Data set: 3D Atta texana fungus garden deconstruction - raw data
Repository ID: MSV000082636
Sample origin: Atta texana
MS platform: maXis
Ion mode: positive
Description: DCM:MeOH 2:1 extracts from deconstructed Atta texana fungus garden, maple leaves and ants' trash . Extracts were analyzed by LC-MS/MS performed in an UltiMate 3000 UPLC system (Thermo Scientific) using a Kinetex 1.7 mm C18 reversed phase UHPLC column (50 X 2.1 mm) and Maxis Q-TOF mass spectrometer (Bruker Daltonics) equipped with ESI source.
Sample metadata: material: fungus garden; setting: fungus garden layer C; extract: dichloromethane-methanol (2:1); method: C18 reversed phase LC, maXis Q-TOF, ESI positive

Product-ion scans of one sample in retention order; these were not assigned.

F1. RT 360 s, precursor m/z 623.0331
#M/Z	relative abundance
125.9917	0.04
245.9358	0.04
269.9371	0.05
274.9369	0.04
287.9494	0.04
289.9439	0.07
290.9251	0.07
291.9399	0.06
329.9586	0.05
331.9557	0.14
333.9495	0.05
351.9588	0.10
353.9536	0.06
373.9615	0.04
393.9695	0.22
395.9675	0.05
413.9781	0.17
415.9711	0.16
455.9879	0.26
457.9809	0.09
475.9934	0.24
477.9889	0.39
478.9853	0.05
540.0049	1.00
541.0090	0.11
558.0154	0.39
559.0145	0.04
623.0297	0.95

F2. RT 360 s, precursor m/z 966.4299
#M/Z	relative abundance
112.1162	0.06
126.0546	0.06
157.1063	0.08
201.1256	0.07
205.1240	0.10
221.1258	0.12
239.0898	0.08
299.0607	0.08
339.2835	0.08
344.2380	0.09
355.0614	0.06
371.1651	0.07
391.2455	0.08
414.2286	0.06
464.2853	0.15
465.2855	0.07
475.3396	0.07
485.1524	0.06
495.3246	0.07
607.2671	0.08
635.2818	0.06
846.3823	0.12
847.3777	0.06
906.4102	0.24
907.4056	0.16
951.5289	0.07
963.4780	0.10
966.4310	1.00

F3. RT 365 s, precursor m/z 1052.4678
#M/Z	relative abundance
147.1198	0.03
171.1125	0.04
249.1414	0.03
261.1484	0.04
277.1363	0.03
293.1006	0.03
342.1613	0.04
346.3275	0.05
347.3329	0.08
370.2544	0.09
391.2248	0.03
430.2744	0.03
465.2227	0.04
490.2960	0.05
494.2465	0.03
521.2761	0.04
550.3134	0.04
551.3245	0.03
552.3190	0.03
611.3453	0.04
693.3400	0.04
825.8766	0.03
932.4338	0.04
933.4250	0.04
992.4469	0.11
993.4506	0.11
994.4589	0.04
1052.4652	1.00

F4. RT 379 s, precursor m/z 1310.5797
#M/Z	relative abundance
151.1093	0.07
154.0811	0.06
157.0982	0.07
189.1172	0.06
191.1496	0.06
263.1558	0.09
267.1612	0.06
267.1878	0.07
275.2743	0.06
277.2171	0.08
303.1850	0.07
328.1599	0.08
352.2575	0.08
359.1951	0.07
359.2224	0.07
416.2690	0.07
429.1865	0.07
463.2599	0.06
500.2457	0.08
631.2457	0.07
749.2838	0.06
789.4708	0.06
812.4756	0.06
849.5146	0.07
929.4742	0.09
1101.0377	0.08
1223.5413	0.06
1310.5768	1.00

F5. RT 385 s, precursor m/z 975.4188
#M/Z	relative abundance
123.1157	0.05
151.0712	0.05
195.0827	0.03
195.1057	0.04
198.0988	0.03
209.1312	0.04
223.1421	0.04
238.1638	0.04
274.0928	0.03
275.2737	0.03
289.0732	0.04
310.0666	0.03
353.2203	0.07
413.2500	0.07
414.2525	0.04
473.2722	0.05
487.3075	0.05
533.2947	0.05
535.2642	0.04
541.2933	0.03
675.3055	0.04
735.3283	0.04
795.3633	0.04
855.3730	0.15
856.3681	0.05
915.3965	0.19
916.4089	0.08
975.4165	1.00

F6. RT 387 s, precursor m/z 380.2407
#M/Z	relative abundance
109.1038	0.10
111.1185	0.06
122.0582	0.05
133.1041	0.09
137.1336	0.09
145.1006	0.09
149.0754	0.06
178.1191	0.08
185.1315	0.05
194.0884	0.08
197.1324	0.08
210.1090	0.06
218.2047	0.06
225.1643	0.06
245.1526	0.06
268.1149	0.20
269.1199	0.08
273.1472	0.06
285.1820	0.06
286.2769	0.05
294.1863	0.05
315.1075	0.05
319.1885	0.05
327.2867	0.06
337.2071	0.05
351.2196	0.06
376.3021	0.05
380.2432	1.00

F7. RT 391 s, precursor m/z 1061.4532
#M/Z	relative abundance
119.0802	0.10
175.0750	0.07
196.1037	0.09
205.0902	0.11
221.1314	0.12
237.1897	0.08
249.1785	0.08
267.1861	0.07
291.1582	0.08
347.1829	0.09
360.2136	0.09
387.1664	0.09
413.2430	0.12
439.3002	0.07
479.2557	0.08
527.3411	0.07
578.3332	0.07
583.3904	0.08
647.3954	0.08
680.3695	0.08
767.4027	0.08
881.3845	0.07
882.4083	0.10
941.4051	0.22
1001.4377	0.14
1002.4570	0.20
1020.0839	0.07
1061.4537	1.00

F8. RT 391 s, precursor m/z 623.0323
#M/Z	relative abundance
125.9935	0.03
269.9352	0.05
289.9432	0.06
290.9284	0.04
291.9385	0.05
329.9591	0.04
331.9533	0.12
333.9472	0.05
349.9621	0.05
351.9617	0.10
352.9413	0.03
353.9508	0.05
371.9660	0.04
393.9718	0.20
395.9658	0.06
413.9759	0.17
415.9715	0.14
455.9861	0.18
457.9818	0.07
475.9917	0.22
477.9887	0.41
478.9852	0.04
540.0051	1.00
541.0100	0.11
558.0150	0.33
559.0134	0.05
623.0312	0.95

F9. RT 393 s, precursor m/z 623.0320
#M/Z	relative abundance
125.9922	0.05
204.9752	0.04
245.9370	0.04
248.9801	0.04
269.9364	0.05
287.9471	0.05
289.9437	0.10
291.9393	0.04
329.9546	0.06
331.9547	0.17
351.9599	0.10
353.9569	0.08
373.9631	0.04
393.9695	0.26
413.9774	0.15
415.9717	0.15
455.9883	0.20
457.9826	0.07
475.9932	0.23
476.9945	0.04
477.9907	0.40
478.9877	0.06
540.0062	1.00
541.0087	0.16
558.0179	0.35
559.0218	0.05
602.0234	0.04
623.0322	0.95

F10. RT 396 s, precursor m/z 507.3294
#M/Z	relative abundance
97.0638	0.03
101.0636	0.04
109.1034	0.03
110.0678	0.03
123.1191	0.04
125.0703	0.03
127.0325	0.04
139.1115	0.03
155.0670	0.04
159.1170	0.06
160.0527	0.03
161.1340	0.03
181.0849	0.05
185.1327	0.05
189.0904	0.03
189.1246	0.04
194.1139	0.03
201.1623	0.03
229.1194	0.03
230.1118	0.03
231.1368	0.03
241.1906	0.03
282.1539	0.03
284.1664	0.03
297.1134	0.04
421.2129	0.04
467.3471	0.04
507.3284	1.00

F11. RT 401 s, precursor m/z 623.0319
#M/Z	relative abundance
125.9920	0.04
204.9735	0.04
269.9360	0.04
287.9460	0.05
289.9444	0.06
311.9518	0.04
331.9543	0.12
333.9490	0.04
349.9604	0.04
351.9601	0.10
353.9555	0.05
393.9713	0.20
413.9785	0.15
415.9729	0.14
416.9590	0.04
455.9874	0.21
457.9839	0.07
475.9945	0.22
477.9914	0.37
478.9914	0.05
540.0080	1.00
541.0125	0.12
545.2173	0.05
547.2357	0.06
558.0169	0.34
605.2395	0.04
607.2561	0.08
623.0341	0.90

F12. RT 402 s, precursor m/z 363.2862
#M/Z	relative abundance
105.0696	0.12
109.1010	0.07
129.0688	0.06
134.1066	0.06
141.0701	0.05
157.1015	0.16
158.0521	0.05
165.0563	0.05
177.0860	0.05
195.0952	0.13
198.0138	0.05
213.0878	0.06
263.1505	0.07
271.1055	0.05
279.1399	0.06
289.1621	0.06
299.0619	0.06
322.1542	0.05
363.2870	1.00

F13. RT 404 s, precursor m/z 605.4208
#M/Z	relative abundance
99.0455	0.02
111.1205	0.02
121.0877	0.01
123.0812	0.01
137.1306	0.01
141.0658	0.01
161.0479	0.01
163.1157	0.01
191.1470	0.01
201.0506	0.01
219.1010	0.02
249.1828	0.01
258.9604	0.01
281.1270	0.02
299.2660	0.01
307.1570	0.01
349.2353	0.01
361.2388	0.01
367.2477	0.01
373.2220	0.01
425.3368	0.01
476.2038	0.01
481.2792	0.01
520.2505	0.01
549.2442	0.02
581.3671	0.01
603.4225	0.02
605.4232	1.00

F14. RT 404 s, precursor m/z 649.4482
#M/Z	relative abundance
109.0993	0.07
118.0845	0.08
119.0837	0.10
137.0589	0.06
146.1189	0.05
153.0925	0.06
154.0899	0.07
157.0870	0.05
163.0751	0.05
172.0974	0.07
173.1347	0.07
201.1625	0.06
203.1347	0.06
206.1615	0.05
213.1696	0.06
247.1706	0.05
257.1861	0.07
277.1666	0.05
299.0722	0.06
311.1467	0.05
337.1601	0.06
438.3427	0.05
476.2195	0.07
588.3476	0.06
646.4455	0.05
647.3519	0.10
647.4050	0.06
649.4478	1.00

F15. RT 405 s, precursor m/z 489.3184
#M/Z	relative abundance
107.0843	0.06
123.0829	0.04
168.0484	0.04
173.1314	0.04
177.0889	0.12
187.1071	0.04
187.1486	0.04
193.1199	0.09
213.1272	0.05
227.1780	0.04
235.1310	0.04
263.0470	0.58
264.0523	0.10
297.1619	0.04
319.1068	1.00
320.1127	0.32
321.1187	0.06
375.1705	0.94
376.1778	0.22
377.1763	0.05
386.2081	0.05
431.2326	0.06
443.3111	0.04
471.3075	0.28
472.3085	0.05
487.2811	0.04
487.3557	0.27
489.3185	0.68

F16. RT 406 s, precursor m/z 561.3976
#M/Z	relative abundance
101.0576	0.03
110.0714	0.03
111.0812	0.03
115.0767	0.03
139.1108	0.03
147.0772	0.03
151.1081	0.03
160.1192	0.03
162.0176	0.03
166.0830	0.03
175.1091	0.03
184.0702	0.04
191.1079	0.06
193.0408	0.03
201.1301	0.05
203.1428	0.05
237.0710	0.03
247.2112	0.03
284.1508	0.03
298.2199	0.03
309.1476	0.03
317.2054	0.04
322.9852	0.03
385.2266	0.03
454.3307	0.03
474.3313	0.04
559.4014	0.13
561.3979	1.00

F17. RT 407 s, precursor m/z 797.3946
#M/Z	relative abundance
117.0710	0.11
131.0871	0.22
145.1023	0.14
156.0725	0.09
177.0816	0.12
197.1291	0.26
225.1272	0.11
227.1260	0.09
243.1382	1.00
249.1175	0.12
257.1833	0.09
261.1497	0.21
285.1550	0.10
291.1666	0.09
303.1608	0.61
304.1663	0.09
309.1670	0.10
321.1708	0.12
341.2615	0.10
363.1820	0.24
405.3390	0.09
441.2289	0.09
509.2828	0.14
625.2495	0.18
737.3839	0.16
795.4839	0.09
795.5343	0.29
797.3969	0.58

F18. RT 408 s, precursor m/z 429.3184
#M/Z	relative abundance
107.0842	0.09
121.1020	0.07
128.1046	0.06
147.1169	0.10
157.0997	0.05
165.1697	0.06
176.0347	0.06
187.1121	0.10
187.1453	0.08
191.1074	0.08
195.1160	0.06
203.1043	0.05
203.1809	0.10
213.1618	0.06
217.1235	0.05
217.1535	0.07
224.1248	0.05
224.1455	0.06
227.1429	0.10
227.1870	0.07
231.1399	0.06
263.0505	0.09
269.1846	0.08
317.2425	0.06
319.1095	0.12
391.2947	0.06
427.3156	0.06
429.3194	1.00

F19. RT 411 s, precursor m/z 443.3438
#M/Z	relative abundance
107.0853	1.00
109.1027	0.67
121.1011	0.63
123.1175	0.55
131.0859	0.65
133.1014	0.61
137.1276	0.43
145.1015	0.81
149.1339	0.77
157.1012	0.79
159.1189	0.52
161.0961	0.58
161.1328	0.55
163.1126	0.62
173.1339	0.61
175.1103	0.84
181.1194	0.50
183.1145	0.42
191.1063	0.64
199.1494	0.51
203.1810	0.43
211.1467	0.49
215.1450	0.55
271.1979	0.43
287.2001	0.43
315.2315	0.68
407.3310	0.52
425.3415	0.88

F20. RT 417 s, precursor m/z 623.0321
#M/Z	relative abundance
289.9423	0.07
290.9258	0.05
291.9377	0.04
309.9522	0.04
331.9547	0.14
333.9463	0.05
351.9607	0.12
353.9576	0.04
393.9704	0.26
413.9753	0.18
415.9718	0.16
455.9856	0.21
457.9861	0.08
475.9923	0.23
477.9889	0.38
478.9897	0.04
501.2251	0.04
529.2214	0.06
540.0056	1.00
541.0085	0.13
547.2339	0.11
548.2352	0.04
558.0151	0.30
575.2273	0.11
589.2405	0.07
607.2549	0.26
608.2563	0.08
623.0310	0.87

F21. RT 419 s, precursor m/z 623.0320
#M/Z	relative abundance
269.9350	0.04
287.9462	0.06
289.9429	0.07
291.9364	0.04
329.9560	0.04
331.9515	0.11
351.9576	0.07
353.9544	0.05
393.9692	0.21
395.9675	0.05
413.9753	0.14
415.9730	0.12
455.9859	0.20
457.9837	0.06
475.9944	0.21
477.9889	0.41
478.9897	0.06
501.2297	0.05
530.2582	0.04
540.0052	0.97
541.0048	0.09
546.2471	0.04
547.2505	0.06
558.0182	0.32
559.0201	0.05
606.2717	0.18
607.2659	0.10
623.0313	1.00

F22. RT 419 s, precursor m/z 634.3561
#M/Z	relative abundance
153.0894	0.10
159.0782	0.10
187.1508	0.11
190.0489	0.14
214.1547	0.12
216.1748	0.14
224.1332	0.11
232.1657	0.09
233.1542	0.15
242.1448	0.12
260.1626	0.81
261.1671	0.20
278.1714	0.28
301.1381	0.10
320.1809	0.10
338.1957	0.29
342.1633	0.15
380.2084	0.11
402.1888	0.12
403.1895	0.09
454.2915	0.10
462.2079	0.21
514.3058	0.23
522.2327	0.19
574.3329	1.00
575.3335	0.20
632.3283	0.09
634.3514	0.94

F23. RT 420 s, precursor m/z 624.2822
#M/Z	relative abundance
393.9706	0.05
465.2270	0.04
475.9916	0.04
477.9895	0.07
501.2274	0.07
502.2328	0.05
503.2422	0.04
520.2672	0.05
530.2542	0.09
531.2548	0.04
537.2719	0.04
540.0056	0.16
546.2491	0.09
547.2537	0.09
548.2590	0.03
558.0167	0.06
606.2701	0.22
607.2742	0.10
622.0282	1.00
624.2815	0.04

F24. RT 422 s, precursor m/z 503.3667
#M/Z	relative abundance
95.0901	0.07
99.0780	0.09
107.0846	0.11
115.0768	0.12
117.0927	0.24
135.1155	0.08
157.1205	0.09
161.0951	0.13
173.1354	0.10
179.1102	0.07
191.1057	0.07
193.0857	0.07
195.0650	0.19
205.0849	0.10
209.1567	0.07
231.1676	0.10
233.1878	0.07
309.2310	0.08
427.3344	0.07
459.3440	1.00
460.3473	0.18
461.3590	0.07
484.3449	0.11
484.3748	0.07
485.3244	0.07
500.3741	0.14
501.3298	0.12
501.3593	0.18

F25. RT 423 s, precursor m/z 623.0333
#M/Z	relative abundance
269.9373	0.05
287.9488	0.06
289.9461	0.07
309.9493	0.04
311.9460	0.04
331.9542	0.11
333.9527	0.05
351.9625	0.09
353.9583	0.05
354.9419	0.04
371.9690	0.04
393.9716	0.23
395.9670	0.05
413.9761	0.14
415.9744	0.15
455.9908	0.18
457.9902	0.06
475.9968	0.27
476.9945	0.04
477.9925	0.42
478.9898	0.08
540.0103	1.00
541.0106	0.16
558.0229	0.38
559.0262	0.04
623.0371	0.99

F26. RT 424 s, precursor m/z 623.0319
#M/Z	relative abundance
245.9367	0.03
269.9388	0.04
287.9469	0.04
289.9430	0.09
290.9244	0.05
291.9396	0.04
292.9240	0.03
311.9507	0.04
329.9587	0.04
331.9570	0.10
351.9597	0.09
353.9544	0.05
373.9630	0.04
391.9761	0.04
393.9715	0.22
413.9776	0.16
415.9727	0.12
455.9880	0.19
457.9841	0.05
475.9930	0.21
476.9950	0.04
477.9899	0.42
478.9870	0.05
540.0073	0.99
541.0115	0.11
558.0167	0.31
559.0274	0.04
623.0345	1.00

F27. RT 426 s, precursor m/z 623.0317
#M/Z	relative abundance
274.9315	0.05
289.9423	0.07
290.9282	0.04
291.9366	0.04
329.9556	0.04
331.9546	0.09
351.9608	0.07
353.9547	0.06
373.9657	0.04
393.9710	0.18
395.9678	0.04
413.9741	0.12
415.9711	0.12
416.9607	0.04
455.9883	0.21
457.9841	0.07
475.9943	0.21
477.9890	0.39
478.9798	0.04
540.0054	0.98
541.0089	0.12
558.0167	0.33
559.0190	0.04
623.0313	1.00

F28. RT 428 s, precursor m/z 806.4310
#M/Z	relative abundance
109.1007	0.08
157.0965	0.06
181.0849	0.07
182.0942	0.06
184.0743	0.18
266.1907	0.17
267.1945	0.06
268.2160	0.06
277.1748	0.06
294.1862	0.06
295.1717	0.08
312.1920	0.12
330.2109	0.09
332.0998	0.08
353.1882	0.08
354.2175	0.06
369.2791	0.11
372.2140	0.08
390.2294	0.11
391.2331	0.08
432.2434	0.07
450.2437	0.12
635.2816	0.09
686.3975	0.11
746.3975	0.24
747.4044	0.10
747.4440	0.06
806.4241	1.00

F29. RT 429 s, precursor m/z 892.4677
#M/Z	relative abundance
145.1000	0.04
159.1112	0.04
167.1442	0.04
226.1568	0.05
237.1859	0.04
289.1805	0.04
292.2070	0.09
293.2129	0.04
311.2039	0.05
312.2353	0.05
320.2000	0.07
321.2011	0.06
331.2276	0.06
338.2107	0.22
339.2183	0.06
356.2185	0.08
357.2258	0.04
398.2312	0.16
416.2317	0.04
455.1383	0.05
458.2504	0.06
476.2717	0.04
720.3124	0.08
772.4326	0.09
832.4467	0.27
833.4512	0.13
890.5479	0.05
892.4716	1.00

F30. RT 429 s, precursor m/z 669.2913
#M/Z	relative abundance
133.0999	0.13
135.0800	0.13
169.0632	0.08
175.1484	0.09
201.1299	0.19
251.2030	0.09
422.3465	0.10
515.2126	0.09
522.2429	0.12
563.2773	0.10
564.2621	0.09
573.2422	0.13
574.2535	0.12
578.2509	0.08
591.2610	0.24
591.3008	0.10
592.2520	0.25
601.2382	0.38
602.2499	0.08
622.0234	0.68
623.0611	0.13
633.2618	0.19
649.2655	0.12
651.2831	1.00
652.2822	0.27
653.2851	0.11
667.2723	0.11
669.2996	0.61

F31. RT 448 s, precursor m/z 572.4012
#M/Z	relative abundance
115.0784	0.20
117.0909	0.51
145.0670	0.10
157.1221	0.15
175.1337	0.48
233.1751	0.10
248.1298	0.15
255.1511	0.15
266.1382	0.10
313.1970	0.23
331.2081	0.40
371.2450	0.17
372.2455	0.10
387.2297	0.11
389.2509	0.97
390.2492	0.20
407.2441	0.11
429.2793	0.15
445.2778	0.17
447.2936	1.00
487.3257	0.10
503.3217	0.25
505.3347	0.40
506.3481	0.13
507.3499	0.09
561.3565	0.14
563.3808	0.31
570.4731	0.11

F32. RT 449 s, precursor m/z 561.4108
#M/Z	relative abundance
99.0766	0.07
108.0871	0.06
115.0750	0.20
117.0907	0.12
121.1063	0.06
157.1232	0.26
159.1178	0.07
163.0819	0.07
165.0897	0.08
169.0982	0.08
175.1324	0.19
189.1617	0.07
199.1049	0.06
225.1089	0.06
226.1100	0.10
233.1738	0.25
309.2318	0.12
367.2660	0.06
457.3333	0.07
483.3348	0.06
503.2456	1.00
504.2469	0.19
515.3207	0.06
520.2661	0.16
536.2637	0.09
545.4319	0.06
559.4131	0.12
561.4111	0.10

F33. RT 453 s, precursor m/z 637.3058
#M/Z	relative abundance
147.1188	0.15
151.0154	0.03
239.0485	0.08
337.0243	0.50
338.0280	0.05
393.0871	0.53
394.0909	0.12
469.1227	0.10
525.1833	0.42
526.1827	0.13
527.1802	0.04
552.2725	0.08
576.3872	0.04
579.2560	0.04
581.2430	1.00
582.2449	0.32
583.2499	0.04
607.2516	0.03
621.2558	0.04
635.2827	0.20
637.3052	0.17

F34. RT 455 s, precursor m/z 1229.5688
#M/Z	relative abundance
593.2756	1.00
594.2795	0.39
595.2867	0.09
639.2783	0.12

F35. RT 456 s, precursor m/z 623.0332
#M/Z	relative abundance
269.9376	0.07
289.9414	0.08
291.9390	0.06
329.9625	0.04
331.9497	0.08
351.9605	0.08
352.9439	0.04
353.9580	0.05
391.9760	0.04
393.9700	0.19
395.9640	0.05
413.9767	0.13
415.9740	0.16
455.9851	0.22
457.9849	0.06
475.9912	0.22
477.9899	0.41
478.9889	0.05
536.2402	0.15
537.2438	0.04
540.0054	0.94
541.0059	0.11
549.2473	0.05
558.0153	0.30
559.2330	0.04
564.2381	0.05
591.2557	0.06
623.0306	1.00

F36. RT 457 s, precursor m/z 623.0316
#M/Z	relative abundance
204.9736	0.04
269.9363	0.06
289.9452	0.05
290.9292	0.05
329.9583	0.04
331.9542	0.08
333.9496	0.04
351.9591	0.09
353.9540	0.04
373.9651	0.06
391.9749	0.04
393.9702	0.22
395.9637	0.06
413.9776	0.13
415.9729	0.15
416.9531	0.04
455.9870	0.21
457.9841	0.05
475.9915	0.21
477.9891	0.39
478.9905	0.05
540.0061	1.00
541.0064	0.11
545.2587	0.05
558.0153	0.31
564.2377	0.04
623.0313	0.95

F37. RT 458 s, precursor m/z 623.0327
#M/Z	relative abundance
287.9492	0.04
289.9425	0.08
311.9514	0.04
329.9598	0.04
331.9526	0.12
333.9467	0.04
349.9646	0.05
351.9587	0.08
352.9432	0.06
353.9572	0.05
373.9637	0.04
391.9718	0.04
393.9706	0.29
395.9671	0.06
413.9784	0.19
414.9622	0.04
415.9712	0.19
455.9901	0.21
457.9815	0.08
475.9926	0.27
477.9883	0.44
478.9869	0.06
540.0059	1.00
541.0117	0.09
558.0148	0.34
561.2482	0.06
621.2682	0.11
623.0317	1.00

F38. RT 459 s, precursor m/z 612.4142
#M/Z	relative abundance
117.0907	0.20
175.1340	0.19
186.1216	0.07
203.1333	0.05
211.0901	0.06
233.1742	0.22
255.1566	0.05
313.1980	0.15
331.2094	0.11
345.1985	0.05
358.2397	0.05
371.2411	0.10
371.2784	0.05
389.2505	0.31
437.3458	0.07
447.2906	0.25
448.2979	0.12
505.3345	0.20
506.3410	0.07
549.3564	0.05
554.3373	0.05
561.3607	0.06
563.3743	0.15
593.3757	0.05
609.2659	0.25
609.4022	0.06
610.2706	0.23
612.4160	1.00

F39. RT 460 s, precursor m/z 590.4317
#M/Z	relative abundance
117.0920	0.27
132.0997	0.15
157.1189	0.18
159.1144	0.12
165.0891	0.09
175.1343	0.17
176.1361	0.09
205.1658	0.10
251.1832	0.13
260.1319	0.11
280.1521	0.10
281.1389	0.21
291.2153	0.13
333.2128	0.08
411.3626	1.00
412.3624	0.30
470.3226	0.12
528.3309	0.22
529.4480	0.09
530.3467	0.12
531.3287	0.17
533.2579	0.92
533.3188	0.09
534.2559	0.24
534.3484	0.09
587.4243	0.21
588.3472	0.39
588.4296	0.14

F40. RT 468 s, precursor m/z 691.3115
#M/Z	relative abundance
145.1036	0.10
159.1152	0.16
193.1294	0.11
211.0919	0.09
211.1271	0.07
221.1952	0.08
251.1283	0.10
267.1278	0.07
277.1534	0.09
278.1407	0.07
305.1818	0.07
337.1961	0.12
377.1864	0.07
378.1924	0.07
592.2718	0.09
593.2842	0.15
594.2899	0.07
607.4263	0.11
629.4093	0.13
630.4133	0.14
631.2873	0.13
631.4007	0.08
632.2862	0.07
665.3339	0.09
673.4595	0.07
688.3989	0.20
689.4239	0.20
691.3175	1.00

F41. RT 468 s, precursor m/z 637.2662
#M/Z	relative abundance
117.0905	0.08
157.1225	0.07
233.1758	0.09
331.2036	0.06
387.2408	0.05
389.2466	0.15
433.2424	0.05
447.2897	0.18
448.2625	0.06
477.2368	0.06
491.2031	0.32
492.2146	0.07
502.2265	0.06
503.2428	0.08
505.3339	0.20
506.2662	0.07
550.2548	0.30
551.2618	0.18
561.2402	0.05
563.3763	0.08
575.2641	0.24
576.2614	0.09
578.2413	0.06
591.2762	0.05
619.4114	0.05
635.2854	1.00
635.4242	0.05
637.2733	0.26

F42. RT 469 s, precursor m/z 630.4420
#M/Z	relative abundance
115.0779	0.17
117.0925	0.82
157.1230	0.32
175.1331	0.62
191.1778	0.24
233.1732	0.58
242.1018	0.48
255.1582	0.16
308.1491	0.21
313.1962	0.28
331.2083	0.49
371.2395	0.39
389.2514	1.00
429.2802	0.24
447.2923	0.72
448.2946	0.37
463.3057	0.16
487.3189	0.19
503.3194	0.18
505.3349	0.54
522.3954	0.16
526.3704	0.20
561.3568	0.17
563.3806	0.29
564.3849	0.21
572.3837	0.17
621.4191	0.42
622.4241	0.21

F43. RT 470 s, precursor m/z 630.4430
#M/Z	relative abundance
115.0761	0.24
117.0912	0.73
118.0954	0.19
175.1311	0.74
176.1356	0.17
215.1631	0.22
233.1761	0.53
291.2182	0.24
308.1477	0.33
313.1975	0.29
331.2090	0.33
371.2428	0.18
389.2495	1.00
390.2515	0.26
439.3600	0.14
440.3593	0.15
445.2784	0.24
447.2947	1.00
448.2967	0.31
487.3263	0.22
503.3311	0.17
505.3338	0.87
506.3306	0.25
561.3635	0.19
563.3787	0.42
572.3882	0.16
621.4173	0.48
622.4208	0.16

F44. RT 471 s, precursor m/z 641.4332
#M/Z	relative abundance
115.0760	0.08
117.0918	0.15
137.1338	0.08
175.1341	0.23
233.1733	0.14
251.1378	0.09
252.1485	0.07
291.2143	0.09
311.1568	0.11
313.1996	0.11
331.2085	0.10
363.2683	0.09
371.2424	0.07
381.2702	0.07
389.2499	0.26
390.2513	0.14
423.2820	0.10
429.2783	0.08
447.2932	0.25
505.3373	0.21
506.3436	0.12
563.3708	0.12
564.3812	0.11
621.4145	0.11
638.4184	0.08
639.2905	0.07
639.4584	0.17
641.4377	1.00

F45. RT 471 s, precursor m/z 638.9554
#M/Z	relative abundance
117.0921	0.31
157.1230	0.26
175.1309	0.41
186.1238	0.26
233.1758	0.36
255.1569	0.19
291.2164	0.21
313.1994	0.17
331.2075	0.25
389.2493	0.67
390.2544	0.20
423.2881	0.23
447.2944	0.60
505.3337	0.63
506.3432	0.18
545.3586	0.13
550.2606	0.39
551.2553	0.20
561.2578	0.12
561.3537	0.16
563.3690	0.33
621.4287	0.15
635.2881	0.39
636.2910	1.00
636.4072	0.40
637.2758	0.83
637.4148	0.21
637.4423	0.23

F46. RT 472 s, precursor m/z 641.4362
#M/Z	relative abundance
115.0747	0.08
117.0905	0.35
157.1246	0.11
175.1344	0.16
233.1736	0.19
273.1701	0.09
291.2153	0.09
331.2058	0.16
371.2394	0.10
387.2393	0.09
389.2460	0.23
390.2551	0.14
447.2907	0.38
448.2932	0.13
505.3314	0.17
552.2592	0.08
561.2477	0.22
563.3741	0.14
564.3948	0.09
579.2565	0.23
580.2656	0.16
607.2546	0.42
621.2668	0.10
621.4207	0.11
622.2715	0.16
639.2761	1.00
639.4540	0.16
641.4271	0.79

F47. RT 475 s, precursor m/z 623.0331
#M/Z	relative abundance
248.9824	0.04
269.9371	0.04
287.9460	0.05
289.9417	0.05
290.9276	0.05
291.9398	0.05
331.9533	0.14
333.9494	0.05
351.9574	0.08
353.9510	0.04
373.9633	0.05
391.9764	0.04
393.9717	0.19
395.9648	0.04
413.9753	0.12
415.9740	0.11
455.9885	0.22
457.9847	0.05
475.9928	0.21
477.9896	0.38
478.9830	0.07
540.0055	0.97
541.0087	0.15
545.2444	0.05
558.0166	0.35
559.0182	0.04
621.2670	0.04
623.0311	1.00

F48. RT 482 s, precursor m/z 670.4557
#M/Z	relative abundance
117.0935	0.26
157.1031	0.14
175.1353	0.36
197.1111	0.12
233.1740	0.19
291.2206	0.16
298.1641	0.13
311.1494	0.22
331.2122	0.26
340.1756	0.25
354.2273	0.19
371.2339	0.15
389.2493	0.28
414.2443	0.17
447.2923	0.48
448.2914	0.18
452.3003	0.21
456.2933	0.13
505.3334	0.30
563.3755	0.34
568.4189	0.92
569.4260	0.20
621.4080	0.23
622.0434	0.12
622.4199	0.13
667.2991	0.15
668.4688	0.13
670.4523	1.00

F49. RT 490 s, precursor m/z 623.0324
#M/Z	relative abundance
177.0547	0.05
269.9363	0.04
289.9422	0.08
290.9281	0.04
309.9520	0.04
311.9415	0.04
329.9574	0.04
331.9559	0.12
333.9517	0.05
351.9583	0.07
352.9440	0.04
353.9582	0.05
371.9686	0.04
373.9617	0.05
393.9710	0.19
395.9667	0.06
413.9762	0.15
415.9714	0.10
455.9872	0.18
457.9824	0.10
475.9941	0.22
477.9890	0.40
478.9850	0.06
540.0081	1.00
541.0075	0.13
558.0177	0.35
559.0187	0.04
623.0310	0.95

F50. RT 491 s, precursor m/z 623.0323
#M/Z	relative abundance
190.0490	0.04
287.9495	0.04
289.9416	0.05
290.9260	0.04
291.9408	0.04
292.9205	0.03
331.9560	0.10
333.9514	0.05
349.9644	0.04
351.9600	0.08
352.9500	0.03
353.9546	0.06
393.9700	0.21
395.9680	0.06
411.9820	0.04
413.9778	0.19
415.9725	0.13
455.9875	0.21
457.9822	0.05
475.9930	0.23
476.9959	0.04
477.9888	0.43
478.9918	0.05
540.0062	1.00
541.0108	0.10
558.0157	0.29
559.0181	0.06
623.0319	0.88

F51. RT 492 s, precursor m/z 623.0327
#M/Z	relative abundance
125.9927	0.05
269.9362	0.04
287.9448	0.05
289.9443	0.09
291.9369	0.05
309.9522	0.05
331.9544	0.12
333.9484	0.07
351.9586	0.11
352.9445	0.05
353.9551	0.06
373.9655	0.06
391.9726	0.05
393.9703	0.30
395.9653	0.05
411.9828	0.04
413.9761	0.15
415.9738	0.14
455.9883	0.25
456.9908	0.04
457.9838	0.10
475.9923	0.29
477.9893	0.39
540.0057	1.00
541.0081	0.09
558.0146	0.38
559.0172	0.04
623.0319	0.79
